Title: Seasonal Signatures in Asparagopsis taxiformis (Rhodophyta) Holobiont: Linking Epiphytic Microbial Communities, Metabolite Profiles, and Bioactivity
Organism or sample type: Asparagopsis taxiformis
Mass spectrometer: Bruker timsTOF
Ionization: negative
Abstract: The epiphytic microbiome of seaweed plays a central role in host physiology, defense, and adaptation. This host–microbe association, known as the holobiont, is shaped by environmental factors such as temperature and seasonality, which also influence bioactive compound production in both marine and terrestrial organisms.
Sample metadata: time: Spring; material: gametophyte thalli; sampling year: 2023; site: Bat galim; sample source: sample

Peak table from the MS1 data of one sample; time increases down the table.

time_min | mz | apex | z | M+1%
8.54 | 312.824 | 1.2e3 | - | -
8.57 | 239.202 | 2.3e3 | - | -
8.57 | 465.314 | 2.0e3 | - | -
8.57 | 343.268 | 1.8e3 | - | -
8.59 | 538.812 | 2.9e3 | - | -
8.61 | 433.333 | 5.7e3 | - | -
8.63 | 329.213 | 5.3e3 | - | -
8.63 | 664.511 | 5.0e3 | - | -
8.63 | 660.516 | 4.9e3 | - | -
8.63 | 842.841 | 2.1e3 | - | -
8.65 | 465.651 | 2.7e3 | - | -
8.68 | 566.991 | 5.2e3 | - | -
8.68 | 307.196 | 3.4e3 | - | -
8.68 | 329.249 | 2.5e3 | - | -
8.68 | 456.676 | 1.9e3 | - | -
8.70 | 465.307 | 5.9e3 | - | -
8.70 | 136.878 | 1.9e3 | - | -
8.70 | 154.948 | 1.1e3 | - | -
8.72 | 337.275 | 5.3e3 | - | -
8.72 | 734.911 | 4.2e3 | - | -
8.74 | 575.003 | 2.5e3 | - | -
8.74 | 271.229 | 1.7e3 | - | -
8.74 | 568.856 | 1.5e3 | - | -
8.78 | 393.302 | 4.9e3 | - | -
8.78 | 429.248 | 2.8e3 | - | -
8.78 | 605.064 | 1.7e3 | - | -
8.78 | 641.041 | 1.6e3 | - | -
8.78 | 365.219 | 1.3e3 | - | -
8.78 | 570.855 | 1.2e3 | - | -
8.81 | 534.304 | 5.4e3 | - | -
8.81 | 235.135 | 2.9e3 | - | -
8.81 | 127.002 | 1.6e3 | - | -
8.83 | 341.271 | 4.3e3 | - | -
8.83 | 902.819 | 3.6e3 | - | -
8.83 | 463.089 | 3.2e3 | - | -
8.85 | 428.340 | 5.4e3 | - | -
8.85 | 350.307 | 4.6e3 | - | -
8.85 | 317.249 | 2.5e3 | - | -
8.85 | 368.318 | 2.3e3 | - | -
8.85 | 414.323 | 1.9e3 | - | -
8.90 | 697.409 | 4.4e3 | - | -
8.90 | 464.667 | 2.3e3 | - | -
8.90 | 302.038 | 1.6e3 | - | -
8.93 | 467.233 | 3.2e3 | - | -
8.93 | 810.870 | 2.7e3 | - | -
8.93 | 856.858 | 2.6e3 | - | -
8.93 | 144.965 | 1.9e3 | - | -
8.95 | 461.154 | 6.0e3 | - | -
8.95 | 497.131 | 3.2e3 | - | -
8.95 | 808.870 | 2.5e3 | - | -
8.95 | 646.766 | 1.8e3 | - | -
8.95 | 523.155 | 1.8e3 | - | -
8.95 | 796.886 | 1.6e3 | - | -
8.95 | 840.834 | 1.6e3 | - | -
8.98 | 758.911 | 5.7e3 | - | -
8.98 | 621.406 | 5.6e3 | - | -
8.98 | 495.318 | 5.2e3 | - | -
8.98 | 256.847 | 5.1e3 | - | -
8.98 | 489.191 | 4.9e3 | - | -
8.98 | 764.922 | 4.8e3 | - | -
8.98 | 487.193 | 3.9e3 | - | -
8.98 | 242.177 | 3.7e3 | - | -
8.98 | 356.061 | 3.5e3 | - | -
8.98 | 351.222 | 3.0e3 | - | -
8.98 | 774.950 | 3.0e3 | - | -
8.98 | 794.885 | 2.7e3 | - | -
8.98 | 405.128 | 2.6e3 | - | -
8.98 | 760.910 | 2.4e3 | - | -
8.98 | 411.171 | 2.3e3 | - | -
8.98 | 573.448 | 2.2e3 | - | -
8.98 | 766.926 | 2.1e3 | - | -
8.98 | 648.766 | 2.0e3 | - | -
8.98 | 357.142 | 1.7e3 | - | -
8.98 | 374.671 | 1.7e3 | - | -
8.98 | 172.958 | 1.6e3 | - | -
9.01 | 313.192 | 5.6e3 | - | -
9.01 | 254.250 | 4.3e3 | - | -
9.01 | 425.186 | 1.3e3 | - | -
9.04 | 373.204 | 3.5e3 | - | -
9.04 | 226.835 | 3.2e3 | - | -
9.07 | 355.323 | 3.8e3 | - | -
9.07 | 429.248 | 1.7e3 | - | -
9.10 | 331.288 | 2.8e3 | - | -
9.10 | 562.927 | 2.1e3 | - | -
9.10 | 564.926 | 1.7e3 | - | -
9.13 | 355.286 | 4.7e3 | - | -
9.13 | 633.529 | 4.2e3 | - | -
9.13 | 264.162 | 3.4e3 | - | -
9.13 | 157.124 | 2.5e3 | - | -
9.13 | 214.146 | 2.4e3 | - | -
9.13 | 488.259 | 1.6e3 | - | -
9.13 | 840.861 | 1.6e3 | - | -
9.16 | 353.308 | 4.3e3 | - | -
9.16 | 455.272 | 1.9e3 | - | -
9.16 | 260.842 | 1.5e3 | - | -
9.19 | 281.640 | 5.7e3 | - | -
9.19 | 281.618 | 5.3e3 | - | -
9.19 | 281.598 | 5.3e3 | - | -
9.19 | 363.253 | 5.2e3 | - | -
9.19 | 281.682 | 4.8e3 | - | -
9.19 | 282.210 | 4.8e3 | - | -
9.19 | 357.073 | 4.3e3 | - | -
9.19 | 559.472 | 4.2e3 | - | -
9.19 | 282.193 | 4.1e3 | - | -
9.19 | 587.455 | 3.9e3 | - | -
9.19 | 281.809 | 3.8e3 | - | -
9.19 | 359.088 | 3.4e3 | - | -
9.22 | 732.933 | 1.9e3 | - | -
9.25 | 730.962 | 4.3e3 | - | -
9.28 | 890.820 | 2.7e3 | - | -
9.28 | 776.968 | 1.6e3 | - | -
9.28 | 236.917 | 1.4e3 | - | -
9.31 | 460.348 | 5.5e3 | - | -
9.31 | 766.938 | 3.3e3 | - | -
9.31 | 290.776 | 2.9e3 | - | -
9.31 | 130.944 | 1.7e3 | - | -
9.34 | 465.105 | 5.3e3 | - | -
9.34 | 401.292 | 4.3e3 | - | -
9.34 | 196.843 | 4.2e3 | - | -
9.34 | 503.079 | 4.0e3 | - | -
9.34 | 523.050 | 3.1e3 | - | -
9.34 | 285.264 | 2.5e3 | - | -
9.34 | 198.840 | 2.4e3 | - | -
9.37 | 410.267 | 2.1e3 | - | -
9.40 | 186.927 | 4.6e3 | - | -
9.44 | 447.239 | 1.8e3 | - | -
9.46 | 337.237 | 4.9e3 | - | -
9.49 | 495.324 | 4.3e3 | - | -
9.49 | 743.643 | 3.3e3 | - | -
9.49 | 654.304 | 2.0e3 | - | -
9.49 | 557.307 | 1.6e3 | - | -
9.49 | 343.021 | 1.1e3 | - | -
9.52 | 496.283 | 6.0e3 | 1 | 36
9.52 | 417.340 | 4.5e3 | - | -
9.52 | 896.545 | 3.0e3 | - | -
9.52 | 461.364 | 3.0e3 | - | -
9.52 | 678.278 | 2.4e3 | - | -
9.52 | 456.272 | 1.8e3 | - | -
9.52 | 517.355 | 1.7e3 | - | -
9.52 | 223.135 | 1.7e3 | - | -
9.52 | 325.010 | 1.5e3 | - | -
9.52 | 365.267 | 1.3e3 | - | -
9.52 | 511.262 | 1.3e3 | - | -
9.55 | 510.264 | 2.1e3 | - | -
9.55 | 199.171 | 1.5e3 | - | -
9.58 | 556.303 | 4.6e3 | - | -
9.58 | 391.022 | 4.3e3 | - | -
9.58 | 405.038 | 3.8e3 | - | -
9.58 | 305.004 | 3.5e3 | - | -
9.58 | 345.017 | 2.5e3 | - | -
9.58 | 536.296 | 2.5e3 | - | -
9.58 | 682.330 | 1.8e3 | - | -
9.58 | 715.609 | 1.6e3 | - | -
9.61 | 333.281 | 5.4e3 | - | -
9.61 | 634.286 | 1.5e3 | - | -
9.65 | 625.561 | 4.2e3 | - | -
9.65 | 270.208 | 4.2e3 | - | -
9.65 | 488.257 | 3.9e3 | - | -
9.65 | 612.273 | 3.9e3 | - | -
9.65 | 638.272 | 3.5e3 | - | -
9.65 | 411.291 | 2.8e3 | - | -
9.65 | 468.251 | 1.7e3 | - | -
9.65 | 136.892 | 1.6e3 | - | -
9.65 | 363.253 | 1.4e3 | - | -
9.67 | 854.842 | 3.6e3 | - | -
9.67 | 457.369 | 2.5e3 | - | -
9.70 | 328.287 | 4.8e3 | - | -
9.70 | 734.312 | 2.7e3 | - | -
9.70 | 421.282 | 1.4e3 | - | -
9.73 | 134.895 | 4.2e3 | - | -
9.73 | 118.919 | 2.3e3 | - | -
9.76 | 421.334 | 5.0e3 | - | -
9.78 | 188.906 | 2.3e3 | - | -
9.78 | 435.298 | 1.6e3 | - | -
9.81 | 493.390 | 4.9e3 | - | -
9.81 | 459.328 | 3.3e3 | - | -
9.81 | 321.281 | 2.3e3 | - | -
9.81 | 484.986 | 1.7e3 | - | -
9.81 | 661.441 | 1.5e3 | - | -
9.81 | 726.621 | 1.3e3 | - | -
9.84 | 230.832 | 2.7e3 | - | -
9.84 | 739.630 | 2.4e3 | - | -
9.87 | 383.354 | 2.8e3 | - | -
9.90 | 339.328 | 5.9e3 | - | -
9.90 | 515.352 | 4.9e3 | - | -
9.93 | 403.308 | 5.3e3 | - | -
9.93 | 509.263 | 5.0e3 | - | -
9.93 | 468.252 | 3.9e3 | - | -
9.93 | 528.271 | 3.7e3 | - | -
9.93 | 634.283 | 2.4e3 | - | -
9.93 | 304.267 | 2.3e3 | - | -
9.93 | 563.249 | 1.6e3 | - | -
9.96 | 283.897 | 6.0e3 | - | -
9.96 | 284.004 | 5.3e3 | - | -
9.96 | 365.267 | 5.2e3 | - | -
9.96 | 441.264 | 5.0e3 | 1 | 27
9.96 | 924.575 | 4.6e3 | 1 | 58
9.96 | 448.245 | 4.5e3 | - | -
9.96 | 379.253 | 4.3e3 | - | -
9.96 | 523.351 | 4.0e3 | - | -
9.96 | 285.127 | 3.8e3 | - | -
9.96 | 381.338 | 2.3e3 | - | -
9.96 | 446.243 | 1.5e3 | - | -
9.96 | 758.532 | 1.3e3 | - | -
9.99 | 656.299 | 1.9e3 | - | -
9.99 | 760.530 | 1.2e3 | - | -
9.99 | 806.518 | 1.2e3 | - | -
10.02 | 738.627 | 5.1e3 | - | -
10.02 | 279.234 | 2.2e3 | - | -
10.02 | 236.106 | 1.3e3 | - | -
10.05 | 365.343 | 5.3e3 | - | -
10.05 | 463.344 | 5.1e3 | - | -
10.05 | 485.459 | 4.2e3 | 1 | 36
10.05 | 725.614 | 3.4e3 | - | -
10.05 | 345.017 | 2.1e3 | - | -
10.08 | 639.576 | 5.4e3 | - | -
10.08 | 332.298 | 5.0e3 | 1 | 30
10.08 | 471.443 | 2.6e3 | - | -
10.08 | 681.322 | 1.9e3 | - | -
10.11 | 556.302 | 5.9e3 | 1 | 34
10.11 | 405.038 | 5.3e3 | - | -
10.11 | 536.295 | 2.6e3 | - | -
10.11 | 305.004 | 2.2e3 | - | -
10.11 | 667.309 | 2.0e3 | - | -
10.11 | 560.279 | 1.8e3 | - | -
10.15 | 409.333 | 3.1e3 | - | -
10.15 | 406.290 | 1.6e3 | - | -
10.15 | 703.303 | 1.4e3 | - | -
10.18 | 158.845 | 2.5e3 | - | -
10.18 | 935.595 | 1.8e3 | - | -
10.21 | 475.345 | 3.4e3 | - | -
10.21 | 949.612 | 2.0e3 | - | -
10.21 | 345.282 | 1.8e3 | - | -
10.21 | 103.004 | 1.7e3 | - | -
10.21 | 455.273 | 1.4e3 | - | -
10.24 | 405.287 | 5.3e3 | - | -
10.24 | 626.273 | 3.8e3 | - | -
10.24 | 456.273 | 3.1e3 | - | -
10.24 | 326.272 | 2.4e3 | - | -
10.24 | 517.354 | 1.9e3 | - | -
10.24 | 659.491 | 1.5e3 | - | -
10.24 | 556.268 | 1.5e3 | - | -
10.27 | 734.311 | 5.1e3 | - | -
10.27 | 495.370 | 4.2e3 | - | -
10.27 | 585.225 | 2.2e3 | - | -
10.27 | 687.524 | 2.1e3 | - | -
10.27 | 660.285 | 1.9e3 | - | -
10.33 | 491.183 | 3.6e3 | - | -
10.33 | 421.406 | 1.8e3 | - | -
10.33 | 616.286 | 1.7e3 | - | -
10.37 | 169.087 | 4.2e3 | - | -
10.37 | 270.208 | 3.8e3 | - | -
10.37 | 437.437 | 2.2e3 | - | -
10.37 | 423.421 | 2.2e3 | - | -
10.37 | 789.574 | 1.2e3 | - | -
10.40 | 230.849 | 3.5e3 | - | -
10.40 | 899.494 | 1.7e3 | - | -
10.43 | 497.329 | 2.9e3 | - | -
10.43 | 853.489 | 2.7e3 | - | -
10.43 | 365.343 | 1.9e3 | - | -
10.43 | 171.103 | 1.9e3 | - | -
10.46 | 228.833 | 5.9e3 | - | -
10.46 | 221.155 | 4.0e3 | - | -
10.46 | 313.079 | 3.4e3 | - | -
10.46 | 655.399 | 3.2e3 | - | -
10.49 | 555.391 | 3.8e3 | - | -
10.49 | 625.389 | 3.6e3 | - | -
10.49 | 555.268 | 2.6e3 | - | -
10.49 | 223.029 | 1.8e3 | - | -
10.52 | 463.379 | 4.0e3 | - | -
10.52 | 818.310 | 3.9e3 | 1 | 50
10.52 | 612.494 | 3.1e3 | - | -
10.52 | 556.268 | 2.9e3 | - | -
10.52 | 507.371 | 2.4e3 | - | -
10.52 | 103.004 | 1.5e3 | - | -
10.56 | 331.288 | 5.6e3 | - | -
10.56 | 475.324 | 5.3e3 | - | -
10.56 | 832.325 | 4.2e3 | 1 | 47
10.56 | 367.359 | 3.1e3 | - | -
10.56 | 523.220 | 2.8e3 | - | -
10.56 | 591.465 | 2.2e3 | - | -
10.56 | 637.470 | 1.5e3 | - | -
10.56 | 489.361 | 1.5e3 | - | -
10.59 | 621.477 | 4.4e3 | 1 | 40
10.59 | 421.150 | 1.7e3 | - | -
10.59 | 196.911 | 1.3e3 | - | -
10.59 | 725.456 | 1.2e3 | - | -
10.62 | 669.413 | 5.9e3 | - | -
10.62 | 419.352 | 5.4e3 | - | -
10.62 | 715.421 | 1.4e3 | - | -
10.62 | 689.318 | 1.2e3 | - | -
10.65 | 662.329 | 4.1e3 | - | -
10.65 | 665.491 | 2.5e3 | - | -
10.65 | 601.461 | 2.5e3 | - | -
10.65 | 467.233 | 2.0e3 | - | -
10.65 | 529.464 | 1.9e3 | - | -
10.65 | 616.287 | 1.9e3 | - | -
10.65 | 199.171 | 1.8e3 | - | -
10.65 | 897.497 | 1.6e3 | - | -
10.65 | 665.538 | 1.4e3 | - | -
10.65 | 641.308 | 1.4e3 | - | -
10.68 | 734.311 | 4.9e3 | 1 | 30
10.68 | 425.307 | 4.7e3 | - | -
10.68 | 638.898 | 4.6e3 | - | -
10.68 | 721.300 | 3.6e3 | - | -
10.68 | 710.266 | 2.6e3 | - | -
10.68 | 144.965 | 2.1e3 | - | -
10.68 | 117.929 | 1.6e3 | - | -
10.68 | 634.289 | 1.5e3 | - | -
10.71 | 701.542 | 4.2e3 | 1 | 51
10.71 | 623.455 | 3.8e3 | - | -
10.71 | 461.331 | 2.2e3 | - | -
10.71 | 585.361 | 2.1e3 | - | -
10.71 | 729.434 | 1.9e3 | - | -
10.71 | 719.455 | 1.7e3 | - | -
10.71 | 596.379 | 1.5e3 | - | -
10.74 | 732.296 | 5.7e3 | - | -
10.74 | 240.079 | 5.5e3 | - | -
10.74 | 441.339 | 4.9e3 | - | -
10.74 | 409.312 | 4.6e3 | - | -
10.74 | 750.307 | 3.1e3 | - | -
10.74 | 515.283 | 3.0e3 | - | -
10.74 | 737.471 | 2.9e3 | 1 | 56
10.74 | 631.290 | 2.7e3 | - | -
10.74 | 864.523 | 2.7e3 | 1 | 55
10.74 | 531.373 | 2.6e3 | - | -
10.74 | 679.451 | 2.6e3 | - | -
10.74 | 443.143 | 2.4e3 | - | -
10.74 | 363.186 | 1.9e3 | - | -
10.74 | 707.581 | 1.8e3 | - | -
10.74 | 539.393 | 1.7e3 | - | -
10.74 | 446.243 | 1.6e3 | - | -
10.74 | 733.437 | 1.4e3 | - | -
10.78 | 534.304 | 5.2e3 | - | -
10.78 | 569.330 | 5.0e3 | 1 | 31
10.78 | 656.311 | 3.8e3 | - | -
10.78 | 553.364 | 3.8e3 | 1 | 40
10.78 | 711.423 | 3.8e3 | - | -
10.78 | 723.499 | 3.7e3 | 1 | 44
10.78 | 638.289 | 3.7e3 | - | -
10.78 | 823.647 | 3.5e3 | - | -
10.78 | 553.313 | 3.5e3 | 1 | 45
10.78 | 419.152 | 3.4e3 | - | -
10.78 | 537.393 | 3.1e3 | - | -
10.78 | 614.359 | 3.1e3 | - | -
10.78 | 721.500 | 3.0e3 | 1 | 63
10.78 | 299.045 | 2.9e3 | - | -
10.78 | 633.288 | 2.8e3 | - | -
10.78 | 719.552 | 2.8e3 | 1 | 49
10.78 | 851.498 | 2.8e3 | 1 | 54
10.78 | 485.272 | 2.7e3 | - | -
10.78 | 730.629 | 2.6e3 | - | -
10.78 | 706.584 | 2.2e3 | - | -
10.78 | 615.364 | 2.0e3 | - | -
10.78 | 581.528 | 1.9e3 | - | -
10.78 | 732.444 | 1.8e3 | - | -
10.78 | 719.607 | 1.7e3 | - | -
10.78 | 511.262 | 1.6e3 | - | -
10.78 | 487.270 | 1.5e3 | - | -
10.78 | 625.399 | 1.4e3 | - | -
10.78 | 740.218 | 1.3e3 | - | -
10.81 | 578.270 | 3.9e3 | 1 | 49
10.81 | 724.458 | 3.0e3 | - | -
10.81 | 539.328 | 2.7e3 | - | -
10.81 | 647.308 | 2.0e3 | - | -
10.81 | 655.399 | 1.9e3 | - | -
10.81 | 174.078 | 1.9e3 | - | -
10.81 | 679.476 | 1.9e3 | - | -
10.81 | 680.481 | 1.8e3 | - | -
10.81 | 457.332 | 1.6e3 | - | -
10.81 | 773.634 | 1.6e3 | - | -
10.81 | 769.549 | 1.5e3 | - | -
10.81 | 339.328 | 1.5e3 | - | -
10.81 | 294.180 | 1.4e3 | - | -
10.81 | 797.557 | 1.4e3 | - | -
10.81 | 480.308 | 1.3e3 | - | -
10.84 | 481.308 | 4.1e3 | - | -
10.84 | 198.840 | 4.0e3 | - | -
10.84 | 221.068 | 3.5e3 | - | -
10.84 | 883.481 | 2.4e3 | - | -
10.84 | 684.295 | 2.4e3 | - | -
10.84 | 367.163 | 2.0e3 | - | -
10.84 | 1012.560 | 1.9e3 | - | -
10.84 | 699.413 | 1.6e3 | - | -
10.84 | 425.187 | 1.6e3 | - | -
10.84 | 660.289 | 1.5e3 | - | -
10.87 | 479.200 | 3.7e3 | - | -
10.87 | 372.305 | 3.4e3 | - | -
10.87 | 717.437 | 3.4e3 | 1 | 43
10.87 | 598.372 | 3.0e3 | 1 | 60
10.87 | 495.324 | 2.9e3 | - | -
10.87 | 818.566 | 2.8e3 | - | -
10.87 | 611.385 | 2.4e3 | 1 | 57
10.87 | 639.522 | 2.3e3 | - | -
10.87 | 657.336 | 2.2e3 | - | -
10.87 | 824.649 | 2.0e3 | - | -
10.87 | 455.272 | 1.9e3 | - | -
10.87 | 719.598 | 1.5e3 | - | -
10.87 | 129.056 | 1.5e3 | - | -
10.90 | 620.485 | 5.5e3 | - | -
